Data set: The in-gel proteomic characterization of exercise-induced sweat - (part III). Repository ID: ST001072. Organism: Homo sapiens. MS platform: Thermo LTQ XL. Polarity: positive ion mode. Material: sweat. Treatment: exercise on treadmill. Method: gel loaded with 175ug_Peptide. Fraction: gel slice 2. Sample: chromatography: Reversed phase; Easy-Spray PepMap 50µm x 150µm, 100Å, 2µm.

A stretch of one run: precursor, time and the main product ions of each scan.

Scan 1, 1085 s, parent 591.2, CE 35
496.8 : 0.058
531.1 : 1.000
546.3 : 0.040
572.7 : 0.144
573.4 : 0.170

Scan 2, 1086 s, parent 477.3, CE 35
236.1 : 0.446
247.2 : 0.327
335.3 : 0.167
347.2 : 0.227
363.4 : 0.119
364.3 : 0.228
374.4 : 0.106
380.4 : 0.081
382.9 : 0.214
406.2 : 0.417
420.5 : 0.081
432.0 : 0.110
433.0 : 0.192
441.7 : 0.188
442.4 : 0.445
458.9 : 1.000
460.1 : 0.556
467.7 : 0.152

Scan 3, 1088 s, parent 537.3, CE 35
381.3 : 0.191
477.3 : 0.468
519.3 : 1.000
520.3 : 0.060

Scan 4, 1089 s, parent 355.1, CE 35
260.9 : 0.053
267.0 : 1.000
284.8 : 0.154
336.9 : 0.726
337.9 : 0.068
339.2 : 0.045
354.8 : 0.084

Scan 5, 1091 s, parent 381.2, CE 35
179.1 : 0.153
247.1 : 0.067
264.0 : 0.278
282.1 : 1.000
287.0 : 0.084
288.0 : 0.051
322.9 : 0.063
335.2 : 0.074
337.0 : 0.076
344.7 : 0.069
345.4 : 0.088
346.2 : 0.053
360.7 : 0.048
362.9 : 0.986
364.0 : 0.229
371.5 : 0.064
380.9 : 0.106

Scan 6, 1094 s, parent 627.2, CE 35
490.9 : 0.045
512.7 : 0.134
530.8 : 0.052
532.8 : 0.150
533.9 : 0.041
566.1 : 0.102
567.2 : 0.197
582.8 : 0.074
588.8 : 0.048
590.4 : 0.519
591.3 : 1.000
596.4 : 0.057
606.9 : 0.047
608.4 : 0.363
609.1 : 0.268
609.8 : 0.216
617.5 : 0.203
618.7 : 0.044

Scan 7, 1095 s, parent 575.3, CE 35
456.1 : 0.079
460.8 : 0.126
479.2 : 0.081
480.9 : 0.213
481.8 : 0.057
497.9 : 0.057
503.7 : 0.061
504.3 : 0.258
514.6 : 0.134
515.3 : 1.000
516.3 : 0.353
533.4 : 0.095
539.2 : 0.115
556.6 : 0.520
557.3 : 0.353
558.0 : 0.304
565.6 : 0.114
566.5 : 0.062

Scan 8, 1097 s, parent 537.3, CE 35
381.2 : 0.207
477.3 : 0.445
519.3 : 1.000

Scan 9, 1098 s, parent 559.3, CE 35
428.3 : 0.045
440.3 : 0.145
479.4 : 0.044
499.3 : 1.000
517.3 : 0.091
541.0 : 0.174
542.1 : 0.093

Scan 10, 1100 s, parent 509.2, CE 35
268.0 : 0.230
353.2 : 0.057
395.1 : 0.113
398.1 : 0.070
414.9 : 0.106
423.6 : 0.170
424.3 : 0.503
437.4 : 0.183
438.3 : 0.841
448.3 : 0.058
465.2 : 0.069
473.1 : 0.081
474.3 : 0.080
481.2 : 0.075
490.4 : 0.265
491.1 : 1.000
492.1 : 0.599
499.9 : 0.179

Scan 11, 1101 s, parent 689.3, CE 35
515.3 : 0.050
553.3 : 0.042
569.4 : 0.053
575.2 : 1.000
629.1 : 0.395
652.8 : 0.051
670.4 : 0.055
671.3 : 0.362
672.4 : 0.071
679.7 : 0.048

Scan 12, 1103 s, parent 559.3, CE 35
428.3 : 0.052
440.2 : 0.132
479.3 : 0.052
499.3 : 1.000
517.3 : 0.107
541.2 : 0.174
542.2 : 0.085

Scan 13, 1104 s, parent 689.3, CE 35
553.2 : 0.054
569.3 : 0.040
575.3 : 1.000
591.0 : 0.041
629.1 : 0.395
670.6 : 0.115
671.4 : 0.291
672.5 : 0.079

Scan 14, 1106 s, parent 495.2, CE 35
367.2 : 1.000
381.1 : 0.295
400.9 : 0.114
423.2 : 0.129
458.7 : 0.053
476.3 : 0.106
477.2 : 0.563
478.2 : 0.060
486.4 : 0.083

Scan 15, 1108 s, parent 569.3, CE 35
509.2 : 1.000
550.3 : 0.058
551.1 : 0.191

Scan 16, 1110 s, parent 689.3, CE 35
553.3 : 0.051
569.4 : 0.041
575.3 : 1.000
593.1 : 0.043
594.7 : 0.043
628.5 : 0.114
629.2 : 0.359
653.3 : 0.052
659.0 : 0.046
670.4 : 0.108
671.3 : 0.348
672.4 : 0.093
679.9 : 0.060

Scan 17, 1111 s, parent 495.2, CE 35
151.1 : 0.041
367.1 : 1.000
381.2 : 0.240
400.8 : 0.113
423.3 : 0.087
451.1 : 0.051
458.9 : 0.051
476.4 : 0.198
477.1 : 0.279
478.0 : 0.153
486.1 : 0.113
494.9 : 0.042

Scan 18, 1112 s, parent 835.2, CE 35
607.3 : 0.235
661.3 : 0.081
720.5 : 0.218
721.2 : 1.000
740.8 : 0.065
774.7 : 0.059
775.4 : 0.103
781.2 : 0.049
792.5 : 0.088
796.3 : 0.052
798.4 : 0.111
799.3 : 0.128
804.3 : 0.052
812.4 : 0.060
814.8 : 0.054
816.3 : 0.351
817.0 : 0.441
817.7 : 0.262

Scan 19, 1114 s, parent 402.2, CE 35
175.1 : 0.210
307.8 : 0.051
308.9 : 0.076
357.8 : 0.065
366.2 : 0.146
367.3 : 0.127
375.1 : 0.042
383.0 : 0.101
384.2 : 1.000
385.3 : 0.241
386.0 : 0.259
387.0 : 0.381
392.8 : 0.094

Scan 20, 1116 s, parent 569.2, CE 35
509.3 : 1.000
551.3 : 0.242

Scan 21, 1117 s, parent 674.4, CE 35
428.2 : 0.093
459.3 : 0.495
460.3 : 0.110
559.7 : 0.264
560.5 : 0.349
576.2 : 0.097
577.9 : 0.097
579.7 : 0.120
580.8 : 0.191
614.3 : 0.489
630.3 : 0.482
638.0 : 0.132
644.2 : 0.093
650.3 : 0.109
655.1 : 0.363
656.2 : 1.000
657.1 : 0.408
664.7 : 0.097

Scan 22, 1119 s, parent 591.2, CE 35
496.8 : 0.044
531.2 : 1.000
546.2 : 0.047
549.3 : 0.040
572.5 : 0.093
573.3 : 0.191

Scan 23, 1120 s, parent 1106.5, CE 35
991.7 : 0.070
1042.5 : 1.000
1088.0 : 0.113
1088.7 : 0.094

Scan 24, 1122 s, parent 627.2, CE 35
490.8 : 0.049
512.8 : 0.116
532.9 : 0.113
566.3 : 0.103
567.2 : 0.233
582.1 : 0.052
583.0 : 0.053
585.1 : 0.052
589.3 : 0.063
590.5 : 0.406
591.3 : 1.000
604.9 : 0.062
608.0 : 0.160
608.9 : 0.596
609.8 : 0.141
610.5 : 0.047
617.6 : 0.109
618.3 : 0.059

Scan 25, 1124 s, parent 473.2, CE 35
147.1 : 0.688
299.1 : 1.000
310.2 : 0.677
327.2 : 0.532
378.9 : 0.205
407.3 : 0.115
408.3 : 0.127
428.0 : 0.147
429.1 : 0.178
432.0 : 0.108
437.0 : 0.253
438.3 : 0.396
454.3 : 0.178
454.9 : 0.848
455.6 : 0.559
456.4 : 0.144
463.5 : 0.204
464.3 : 0.263

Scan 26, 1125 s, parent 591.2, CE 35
531.2 : 1.000
573.0 : 0.219
574.1 : 0.051

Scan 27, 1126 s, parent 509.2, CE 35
268.1 : 0.203
270.2 : 0.059
395.1 : 0.078
397.2 : 0.061
398.2 : 0.069
414.8 : 0.093
415.8 : 0.069
423.6 : 0.095
424.2 : 0.461
437.1 : 0.112
438.1 : 0.721
448.4 : 0.080
473.1 : 0.093
474.3 : 0.084
490.1 : 0.125
491.1 : 1.000
492.2 : 0.441
499.6 : 0.108

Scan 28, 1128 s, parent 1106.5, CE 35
991.6 : 0.072
1042.6 : 1.000
1087.7 : 0.098
1088.4 : 0.100
1089.3 : 0.048

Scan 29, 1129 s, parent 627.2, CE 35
491.1 : 0.055
512.8 : 0.154
531.2 : 0.052
532.8 : 0.140
533.8 : 0.073
566.1 : 0.096
567.3 : 0.186
582.2 : 0.073
583.2 : 0.066
589.5 : 0.110
590.7 : 0.604
591.4 : 1.000
607.1 : 0.067
608.2 : 0.308
608.8 : 0.360
609.5 : 0.409
617.1 : 0.116
618.1 : 0.121

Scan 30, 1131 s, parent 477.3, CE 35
236.1 : 0.450
247.1 : 0.434
335.2 : 0.192
347.2 : 0.353
362.1 : 0.098
364.2 : 0.258
382.9 : 0.164
383.9 : 0.102
390.1 : 0.103
405.8 : 0.099
406.5 : 0.226
433.0 : 0.102
442.3 : 0.574
443.4 : 0.123
457.3 : 0.099
459.1 : 1.000
460.2 : 0.402
467.8 : 0.098

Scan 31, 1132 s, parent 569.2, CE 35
509.1 : 1.000
550.9 : 0.107
551.5 : 0.136

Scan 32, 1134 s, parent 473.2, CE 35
147.1 : 0.457
247.2 : 0.059
292.2 : 0.107
299.1 : 1.000
310.2 : 0.391
327.0 : 0.356
345.3 : 0.081
378.9 : 0.102
407.6 : 0.096
408.5 : 0.100
415.5 : 0.070
428.3 : 0.061
437.0 : 0.118
438.2 : 0.251
454.0 : 0.122
454.9 : 0.955
456.0 : 0.212
463.9 : 0.172

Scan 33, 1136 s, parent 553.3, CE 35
422.3 : 0.217
438.2 : 0.134
458.8 : 0.042
493.3 : 1.000
509.2 : 0.044
511.3 : 0.049
518.2 : 0.170
534.2 : 0.044
535.0 : 0.289
536.2 : 0.383

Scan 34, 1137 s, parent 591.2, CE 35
531.2 : 1.000
546.2 : 0.047
547.3 : 0.047
572.3 : 0.043
573.2 : 0.272

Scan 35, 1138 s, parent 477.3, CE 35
236.1 : 0.603
246.4 : 0.106
247.2 : 0.539
264.0 : 0.108
335.3 : 0.237
347.2 : 0.244
362.7 : 0.154
364.1 : 0.300
374.2 : 0.165
380.6 : 0.109
382.8 : 0.217
406.2 : 0.434
441.0 : 0.107
442.3 : 0.571
443.1 : 0.162
458.3 : 0.216
459.1 : 1.000
460.2 : 0.699

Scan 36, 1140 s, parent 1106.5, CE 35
991.7 : 0.065
1042.0 : 0.043
1042.6 : 1.000
1088.1 : 0.128
1089.0 : 0.083

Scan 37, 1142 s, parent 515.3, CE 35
158.1 : 0.081
175.0 : 0.461
214.1 : 0.057
225.2 : 0.125
242.0 : 0.431
257.2 : 0.630
271.3 : 0.089
274.2 : 0.162
341.1 : 0.208
367.1 : 0.101
368.2 : 0.110
382.2 : 0.066
385.3 : 0.105
463.3 : 0.068
480.4 : 0.423
481.4 : 0.576
497.3 : 0.275
498.3 : 1.000

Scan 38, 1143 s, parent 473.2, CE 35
147.0 : 0.469
292.3 : 0.069
299.2 : 0.932
310.2 : 0.563
327.1 : 0.333
378.9 : 0.139
408.2 : 0.068
416.1 : 0.059
428.2 : 0.079
429.1 : 0.095
436.9 : 0.159
438.1 : 0.281
446.5 : 0.066
453.4 : 0.069
454.9 : 1.000
456.0 : 0.262
463.4 : 0.156
464.4 : 0.171

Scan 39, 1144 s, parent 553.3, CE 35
422.2 : 0.273
438.4 : 0.148
493.3 : 1.000
511.2 : 0.049
517.2 : 0.046
518.2 : 0.179
534.8 : 0.173
535.5 : 0.195
536.3 : 0.227
544.2 : 0.055

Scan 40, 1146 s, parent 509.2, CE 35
268.2 : 0.287
379.2 : 0.103
395.1 : 0.156
396.2 : 0.091
414.9 : 0.123
415.8 : 0.104
424.1 : 0.878
437.3 : 0.165
438.3 : 0.956
464.6 : 0.085
467.9 : 0.086
473.1 : 0.103
474.2 : 0.120
481.3 : 0.087
490.4 : 0.544
491.2 : 1.000
492.2 : 0.749
499.8 : 0.126

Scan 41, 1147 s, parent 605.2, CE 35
491.2 : 0.106
508.3 : 0.314
509.2 : 0.200
511.0 : 0.190
544.2 : 1.000
545.2 : 0.333
550.2 : 0.119
562.4 : 0.119
567.5 : 0.122
568.4 : 0.445
569.3 : 0.688
574.3 : 0.165
585.7 : 0.126
586.4 : 0.366
587.2 : 0.786
588.1 : 0.197
595.5 : 0.388
596.6 : 0.131

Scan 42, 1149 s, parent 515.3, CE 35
158.1 : 0.092
175.1 : 0.530
214.1 : 0.071
225.1 : 0.141
242.0 : 0.505
257.2 : 0.710
271.1 : 0.101
274.2 : 0.194
341.2 : 0.198
367.2 : 0.131
368.3 : 0.105
382.3 : 0.075
385.3 : 0.120
402.2 : 0.061
480.3 : 0.529
481.4 : 0.646
497.5 : 0.405
498.4 : 1.000

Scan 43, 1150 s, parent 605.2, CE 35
490.8 : 0.162
508.0 : 0.444
508.9 : 0.196
511.0 : 0.152
544.2 : 0.952
545.1 : 0.425
550.2 : 0.200
567.5 : 0.117
568.3 : 0.633
569.2 : 0.817
574.9 : 0.100
576.2 : 0.102
586.2 : 0.449
587.1 : 1.000
588.1 : 0.241
595.1 : 0.109
595.9 : 0.302
596.8 : 0.131

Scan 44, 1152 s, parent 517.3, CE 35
405.1 : 0.041
424.9 : 0.055
447.1 : 0.043
474.3 : 0.051
477.3 : 1.000
483.2 : 0.064
500.3 : 0.120
501.1 : 0.431
502.2 : 0.106
509.8 : 0.091

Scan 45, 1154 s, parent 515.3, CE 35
158.2 : 0.100
175.0 : 0.514
214.1 : 0.071
224.9 : 0.173
242.1 : 0.453
257.1 : 0.715
271.2 : 0.111
274.2 : 0.184
341.1 : 0.214
367.2 : 0.130
368.3 : 0.125
385.2 : 0.111
463.3 : 0.076
480.4 : 0.477
481.3 : 0.656
496.8 : 0.083
497.6 : 0.345
498.4 : 1.000

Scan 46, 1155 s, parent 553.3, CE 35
422.2 : 0.257
438.4 : 0.131
493.2 : 1.000
511.2 : 0.043
518.3 : 0.158
523.5 : 0.051
535.0 : 0.315
536.2 : 0.339
544.5 : 0.041

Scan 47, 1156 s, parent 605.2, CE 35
490.9 : 0.181
508.1 : 0.558
509.2 : 0.191
510.8 : 0.248
544.2 : 1.000
545.2 : 0.329
550.2 : 0.209
560.3 : 0.090
563.3 : 0.110
568.3 : 0.539
569.3 : 0.928
574.3 : 0.137
574.9 : 0.122
586.6 : 0.840
587.3 : 0.599
588.1 : 0.138
595.5 : 0.377
596.3 : 0.124

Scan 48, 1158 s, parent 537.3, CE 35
381.3 : 0.214
477.3 : 0.440
519.2 : 1.000
520.3 : 0.053

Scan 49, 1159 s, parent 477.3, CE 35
236.2 : 0.596
247.0 : 0.520
264.1 : 0.159
335.3 : 0.259
347.1 : 0.302
362.5 : 0.110
364.3 : 0.214
374.2 : 0.148
382.8 : 0.192
406.3 : 0.431
433.1 : 0.116
441.1 : 0.141
442.3 : 0.652
458.3 : 0.248
459.1 : 1.000
460.1 : 0.542
461.2 : 0.113
467.9 : 0.136

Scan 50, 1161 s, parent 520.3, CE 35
477.2 : 1.000
478.3 : 0.169
501.6 : 0.122
502.3 : 0.141
503.2 : 0.093

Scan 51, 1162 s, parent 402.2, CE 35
175.2 : 0.237
308.0 : 0.051
309.0 : 0.067
359.0 : 0.062
365.4 : 0.042
366.3 : 0.147
367.3 : 0.159
374.3 : 0.050
381.9 : 0.047
383.2 : 0.108
384.1 : 1.000
385.1 : 0.488
386.0 : 0.337
387.0 : 0.393
392.7 : 0.054
401.9 : 0.044

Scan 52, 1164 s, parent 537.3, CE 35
381.2 : 0.205
477.3 : 0.453
519.3 : 1.000
520.3 : 0.051

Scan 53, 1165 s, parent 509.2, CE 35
268.1 : 0.140
269.1 : 0.044
379.2 : 0.062
395.0 : 0.068
398.2 : 0.044
415.0 : 0.117
424.1 : 0.535
437.6 : 0.164
438.3 : 0.580
464.6 : 0.043
473.1 : 0.074
474.2 : 0.107
481.0 : 0.068
490.3 : 0.269
491.2 : 1.000
492.2 : 0.380
499.0 : 0.054
500.0 : 0.080

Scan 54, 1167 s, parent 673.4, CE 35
459.3 : 0.365
499.3 : 0.059
527.2 : 0.072
537.1 : 0.060
553.3 : 0.070
559.2 : 0.647
575.2 : 0.061
578.8 : 0.112
579.9 : 0.061
613.2 : 0.621
636.7 : 0.113
642.4 : 0.099
643.7 : 0.177
653.1 : 0.164
654.9 : 1.000
656.0 : 0.346
663.7 : 0.148
664.3 : 0.155

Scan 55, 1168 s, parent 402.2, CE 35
175.0 : 0.245
307.9 : 0.044
308.8 : 0.061
358.2 : 0.041
366.2 : 0.167
367.2 : 0.139
383.1 : 0.059
384.2 : 1.000
385.2 : 0.391
386.1 : 0.231
387.1 : 0.312

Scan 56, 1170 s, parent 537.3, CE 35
381.3 : 0.251
477.3 : 0.565
518.8 : 0.160
519.4 : 1.000
520.3 : 0.068

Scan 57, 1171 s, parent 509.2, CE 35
268.1 : 0.292
394.7 : 0.103
414.8 : 0.114
415.8 : 0.086
423.4 : 0.142
424.1 : 0.587
437.2 : 0.080
438.2 : 0.799
448.2 : 0.085
473.2 : 0.131
474.2 : 0.123
481.1 : 0.101
490.0 : 0.081
490.7 : 0.486
491.3 : 1.000
492.2 : 0.538
499.5 : 0.090
509.0 : 0.080

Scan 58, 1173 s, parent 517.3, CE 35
404.9 : 0.047
424.9 : 0.080
474.6 : 0.052
475.5 : 0.052
476.7 : 0.114
477.4 : 1.000
483.2 : 0.093
484.3 : 0.062
501.0 : 0.667
502.1 : 0.088
509.9 : 0.117
510.7 : 0.049

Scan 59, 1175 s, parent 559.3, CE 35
440.2 : 0.146
479.3 : 0.061
499.2 : 1.000
517.4 : 0.090
540.8 : 0.116
541.5 : 0.087
542.2 : 0.064

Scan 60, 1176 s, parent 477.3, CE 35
236.1 : 0.645
247.1 : 0.410
335.2 : 0.190
347.3 : 0.260
362.9 : 0.131
364.2 : 0.260
383.0 : 0.224
384.0 : 0.110
406.2 : 0.322
433.0 : 0.101
434.2 : 0.095
441.4 : 0.102
442.3 : 0.515
443.4 : 0.192
458.5 : 0.247
459.1 : 1.000
460.2 : 0.434
467.6 : 0.117
